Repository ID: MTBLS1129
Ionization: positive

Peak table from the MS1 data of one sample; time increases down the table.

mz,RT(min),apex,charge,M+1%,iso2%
708.495,3.43,3.1e3,-,-,-
992.815,3.43,2.8e3,-,-,-
873.936,3.44,3.2e3,2,92,-
805.192,3.44,3.2e3,-,-,-
640.658,3.45,4.8e3,3,90,-
678.565,3.47,4.8e3,-,-,-
834.999,3.47,1.2e4,-,-,-
775.572,3.47,9.7e3,-,-,-
724.007,3.47,6.2e3,-,-,-
775.427,3.48,1.2e4,-,-,-
904.498,3.48,7.1e3,-,-,-
236.999,3.48,5.2e3,-,-,-
304.249,3.48,8.6e3,-,-,-
835.307,3.48,4.6e3,-,-,-
720.794,3.48,3.4e3,2,56,-
282.903,3.48,3.1e3,-,-,-
830.432,3.48,2.8e3,-,-,-
830.178,3.48,2.6e3,-,-,-
701.815,3.48,2.6e3,-,-,-
835.154,3.49,9.0e3,-,-,-
359.106,3.49,4.8e3,-,-,-
806.062,3.49,4.3e3,3,128,-
331.210,3.50,9.6e3,1,17,-
98.983,3.51,4.6e3,-,-,-
218.974,3.51,3.8e3,-,-,-
318.878,3.52,1.3e4,-,-,-
231.908,3.52,9.5e3,-,-,-
273.955,3.52,8.3e3,-,-,-
188.916,3.52,7.8e3,-,-,-
280.097,3.52,7.7e3,-,-,-
282.907,3.52,3.3e3,-,-,-
272.936,3.53,8.2e3,-,-,-
171.149,3.54,2.0e4,1,10,-
601.582,3.54,4.2e3,3,81,-
620.255,3.54,2.8e3,-,-,-
623.124,3.54,2.7e3,-,-,-
679.351,3.54,2.6e3,-,-,-
882.889,3.54,5.1e3,2,66,-
544.027,3.55,7.1e3,-,-,-
543.776,3.55,6.3e3,2,77,-
724.696,3.55,5.3e3,3,101,-
719.378,3.55,3.9e3,3,111,-
847.962,3.55,3.9e3,2,66,-
847.707,3.55,2.7e3,2,151,-
678.770,3.56,4.7e3,-,-,-
678.571,3.56,4.5e3,-,-,-
648.765,3.56,6.2e3,2,65,-
608.303,3.56,4.2e3,3,95,-
278.027,3.56,3.1e3,-,-,-
629.791,3.56,3.0e3,2,61,-
678.973,3.56,3.0e3,-,-,-
115.961,3.57,3.4e3,-,-,-
229.139,3.57,2.7e3,-,-,-
199.188,3.57,4.6e3,-,-,-
255.010,3.57,3.4e3,-,-,-
209.204,3.57,3.3e3,-,-,-
695.879,3.60,4.0e3,-,-,-
218.977,3.60,3.7e3,-,-,-
476.906,3.60,2.5e3,-,-,-
236.168,3.61,5.6e3,-,-,-
761.592,3.61,2.6e3,-,-,-
219.899,3.61,2.6e3,-,-,-
239.966,3.62,8.8e3,-,-,-
199.129,3.62,6.5e3,-,-,-
217.104,3.62,5.6e3,-,-,-
149.058,3.62,1.4e4,-,-,-
217.107,3.62,5.1e3,-,-,-
295.049,3.62,4.4e3,-,-,-
256.954,3.62,3.4e3,-,-,-
282.903,3.62,3.3e3,-,-,-
646.574,3.63,1.7e4,2,44,-
646.324,3.63,1.1e4,2,128,-
703.573,3.63,7.4e3,-,-,-
861.759,3.63,6.6e3,3,78,-
312.152,3.63,5.6e3,-,-,-
861.435,3.63,5.1e3,-,-,-
656.064,3.63,3.7e3,2,48,-
525.051,3.63,2.7e3,-,-,-
655.809,3.63,2.6e3,2,101,-
705.588,3.64,2.6e3,-,-,-
278.027,3.64,2.9e3,-,-,-
921.699,3.65,4.1e3,-,-,-
218.974,3.65,3.5e3,-,-,-
768.082,3.65,3.1e3,-,-,-
732.549,3.65,2.7e3,-,-,-
331.203,3.65,1.7e4,1,16,-
768.421,3.65,7.1e3,-,-,-
921.901,3.65,5.7e3,-,-,-
922.104,3.65,4.6e3,-,-,-
234.203,3.65,4.4e3,-,-,-
922.303,3.65,3.8e3,-,-,-
344.875,3.65,2.6e3,-,-,-
231.907,3.66,6.0e3,-,-,-
768.261,3.66,4.5e3,3,135,-
768.750,3.66,3.3e3,-,-,-
371.766,3.66,2.7e3,-,-,-
126.990,3.67,4.9e3,-,-,-
704.574,3.67,3.6e3,-,-,-
737.404,3.68,9.2e3,-,-,-
884.679,3.68,7.9e3,-,-,-
884.878,3.68,7.2e3,-,-,-
737.236,3.68,7.1e3,3,91,-
737.567,3.68,5.9e3,-,-,-
737.736,3.68,5.5e3,-,-,-
885.083,3.68,5.2e3,-,-,-
884.279,3.68,3.3e3,1,82,-
737.070,3.68,2.9e3,1,51,-
884.477,3.68,6.2e3,-,-,-
371.265,3.68,5.7e3,-,-,-
342.081,3.68,4.2e3,-,-,-
218.151,3.69,5.3e3,-,-,-
272.933,3.70,8.6e3,-,-,-
279.092,3.71,7.9e3,-,-,-
198.939,3.71,5.0e3,-,-,-
218.974,3.71,3.7e3,-,-,-
256.958,3.71,3.0e3,-,-,-
219.896,3.71,2.7e3,-,-,-
704.579,3.72,2.6e3,-,-,-
272.936,3.73,8.1e3,-,-,-
126.992,3.73,4.1e3,-,-,-
591.316,3.73,3.3e3,-,-,-
115.963,3.73,3.1e3,-,-,-
236.073,3.74,2.6e3,-,-,-
272.933,3.75,8.4e3,-,-,-
337.228,3.75,7.1e3,-,-,-
326.085,3.76,1.2e4,1,19,31
278.027,3.76,3.2e3,-,-,-
914.494,3.77,1.9e4,-,-,-
913.689,3.77,1.0e4,-,-,-
768.236,3.77,8.6e3,-,-,-
768.072,3.77,6.5e3,3,122,-
921.877,3.77,5.6e3,-,-,-
768.568,3.77,4.8e3,-,-,-
765.405,3.77,2.7e3,2,82,-
762.251,3.78,2.1e4,-,-,-
761.583,3.78,1.4e4,1,50,-
914.689,3.78,1.1e4,-,-,-
921.682,3.78,6.1e3,-,-,-
921.485,3.78,5.2e3,-,-,-
922.084,3.78,3.9e3,-,-,-
658.780,3.78,3.5e3,-,-,-
789.088,3.78,2.6e3,-,-,-
126.990,3.78,4.6e3,-,-,-
257.975,3.78,4.1e3,-,-,-
658.923,3.78,3.1e3,-,-,-
946.489,3.78,3.0e3,-,-,-
249.918,3.78,2.7e3,-,-,-
385.146,3.79,1.3e4,1,15,-
810.603,3.79,3.7e3,-,-,-
115.960,3.79,3.1e3,-,-,-
665.137,3.79,2.6e3,-,-,-
218.977,3.80,3.3e3,-,-,-
808.587,3.81,3.3e3,-,-,-
204.174,3.82,5.4e3,-,-,-
273.955,3.82,4.2e3,-,-,-
440.261,3.82,2.6e3,-,-,-
844.250,3.82,6.8e3,-,-,-
414.335,3.83,6.3e3,-,-,-
844.053,3.83,6.2e3,-,-,-
844.452,3.83,5.8e3,-,-,-
676.799,3.83,4.6e3,-,-,-
758.568,3.83,7.9e3,-,-,-
315.177,3.83,3.8e3,-,-,-
282.907,3.84,3.7e3,-,-,-
256.954,3.84,3.2e3,-,-,-
231.907,3.85,6.0e3,-,-,-
784.582,3.85,5.7e3,-,-,-
787.592,3.85,2.8e3,-,-,-
399.770,3.85,6.8e3,2,43,-
361.201,3.85,3.5e3,-,-,-
219.899,3.85,2.7e3,-,-,-
705.588,3.85,2.7e3,-,-,-
398.762,3.86,3.8e3,-,-,-
389.253,3.86,3.2e3,-,-,-
950.786,3.87,2.9e3,-,-,-
759.571,3.88,3.8e3,-,-,-
257.975,3.88,4.2e3,-,-,-
177.951,3.89,3.8e3,-,-,-
785.583,3.89,3.4e3,-,-,-
732.552,3.92,4.2e3,-,-,-
278.027,3.93,2.7e3,-,-,-
734.575,3.93,4.3e3,-,-,-
783.566,3.93,3.9e3,-,-,-
478.328,3.94,3.9e3,-,-,-
759.576,3.94,3.5e3,-,-,-
762.606,3.94,3.1e3,-,-,-
785.708,3.94,5.8e3,-,-,-
701.648,3.94,5.5e3,2,65,-
714.336,3.94,5.4e3,-,-,-
701.399,3.94,3.7e3,-,-,-
701.898,3.95,5.9e3,-,-,-
787.599,3.95,4.2e3,-,-,-
561.524,3.95,3.4e3,-,-,-
760.583,3.96,1.9e4,-,-,-
962.655,3.96,3.1e3,-,-,-
785.418,3.96,3.1e3,3,175,-
400.270,3.97,3.1e3,-,-,-
842.160,3.97,3.0e3,-,-,-
782.566,3.97,8.7e3,-,-,-
784.579,3.97,6.6e3,-,-,-
